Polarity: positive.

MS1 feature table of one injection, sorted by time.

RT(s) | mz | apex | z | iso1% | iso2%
809 | 140.958 | 1.4e1 | - | - | -
809 | 241.888 | 2.9e1 | - | - | -
809 | 483.277 | 1.9e1 | - | - | -
809 | 128.952 | 1.0e1 | - | - | -
810 | 158.966 | 3.1e1 | - | - | -
810 | 112.516 | 2.7e1 | - | - | -
810 | 201.002 | 5.1e0 | - | - | -
810 | 100.974 | 4.5e0 | - | - | -
810 | 112.084 | 3.0e0 | - | - | -
811 | 153.954 | 5.7e0 | - | - | -
811 | 153.983 | 5.5e0 | - | - | -
811 | 492.269 | 3.0e0 | - | - | -
811 | 113.968 | 2.5e1 | - | - | -
811 | 145.957 | 2.0e1 | - | - | -
811 | 138.980 | 1.1e1 | - | - | -
811 | 536.182 | 7.1e0 | - | - | -
812 | 466.279 | 1.5e1 | - | - | -
812 | 246.880 | 4.1e0 | - | - | -
812 | 290.613 | 1.8e1 | - | - | -
812 | 169.976 | 8.1e0 | - | - | -
813 | 117.964 | 1.4e1 | - | - | -
814 | 182.962 | 2.7e1 | - | - | -
814 | 223.994 | 2.5e1 | - | - | -
814 | 271.104 | 1.2e1 | - | - | -
814 | 110.518 | 1.0e1 | - | - | -
814 | 102.510 | 6.1e0 | - | - | -
815 | 541.197 | 1.6e1 | - | - | -
815 | 142.991 | 1.5e1 | - | - | -
815 | 244.888 | 6.1e0 | - | - | -
816 | 291.607 | 7.1e0 | - | - | -
816 | 114.013 | 1.0e1 | - | - | -
817 | 144.985 | 1.3e1 | - | - | -
817 | 140.954 | 1.1e1 | - | - | -
817 | 110.981 | 6.1e0 | - | - | -
817 | 111.567 | 3.8e0 | - | - | -
818 | 245.885 | 1.6e1 | - | - | -
818 | 160.976 | 7.1e0 | - | - | -
818 | 111.118 | 6.1e0 | - | - | -
818 | 142.996 | 1.9e1 | - | - | -
819 | 300.994 | 6.1e0 | - | - | -
819 | 137.966 | 1.1e1 | - | - | -
821 | 182.964 | 3.5e1 | - | - | -
821 | 284.917 | 1.7e1 | - | - | -
822 | 110.018 | 2.3e1 | - | - | -
822 | 448.264 | 1.2e1 | - | - | -
822 | 178.989 | 8.8e0 | - | - | -
822 | 291.613 | 7.1e0 | - | - | -
822 | 447.254 | 3.5e1 | - | - | -
823 | 539.194 | 2.7e1 | 1 | 33 | -
823 | 156.991 | 9.1e0 | - | - | -
823 | 506.251 | 7.1e0 | - | - | -
823 | 146.985 | 7.1e0 | - | - | -
823 | 117.965 | 1.4e1 | - | - | -
824 | 113.965 | 2.4e1 | - | - | -
824 | 483.282 | 2.0e1 | - | - | -
824 | 270.605 | 5.1e0 | - | - | -
824 | 658.499 | 7.1e0 | - | - | -
825 | 149.022 | 6.1e0 | - | - | -
825 | 112.111 | 3.0e0 | - | - | -
826 | 312.270 | 2.3e1 | - | - | -
826 | 101.507 | 1.1e1 | - | - | -
826 | 541.195 | 1.1e1 | - | - | -
826 | 256.917 | 1.1e1 | - | - | -
826 | 102.125 | 7.2e0 | - | - | -
826 | 112.519 | 3.5e1 | - | - | -
826 | 110.019 | 2.7e1 | - | - | -
826 | 145.960 | 2.4e1 | - | - | -
826 | 101.072 | 1.5e1 | - | - | -
826 | 102.094 | 7.0e0 | - | - | -
826 | 448.249 | 5.1e0 | - | - | -
827 | 270.101 | 1.7e1 | - | - | -
827 | 142.996 | 1.5e1 | - | - | -
827 | 290.613 | 9.1e0 | - | - | -
827 | 149.025 | 8.3e0 | - | - | -
828 | 751.544 | 9.1e0 | - | - | -
828 | 108.019 | 4.1e0 | - | - | -
828 | 245.882 | 1.7e1 | - | - | -
828 | 178.995 | 8.7e0 | - | - | -
829 | 113.016 | 3.5e1 | - | - | -
829 | 154.970 | 1.1e1 | - | - | -
829 | 536.161 | 3.0e0 | - | - | -
829 | 341.808 | 5.1e0 | - | - | -
829 | 440.459 | 4.1e0 | - | - | -
829 | 573.169 | 2.0e0 | - | - | -
830 | 186.981 | 3.6e1 | - | - | -
830 | 473.340 | 6.1e0 | - | - | -
830 | 306.883 | 3.0e0 | - | - | -
831 | 125.971 | 1.3e1 | - | - | -
831 | 112.086 | 6.7e0 | - | - | -
831 | 158.964 | 2.5e1 | - | - | -
831 | 165.993 | 1.8e1 | - | - | -
832 | 100.956 | 1.0e1 | - | - | -
832 | 590.554 | 6.1e0 | - | - | -
833 | 223.991 | 2.5e1 | - | - | -
833 | 636.661 | 6.1e0 | - | - | -
833 | 655.628 | 2.0e0 | - | - | -
833 | 145.958 | 2.5e1 | - | - | -
833 | 117.957 | 9.1e0 | - | - | -
834 | 110.021 | 2.5e1 | - | - | -
834 | 256.919 | 1.5e1 | - | - | -
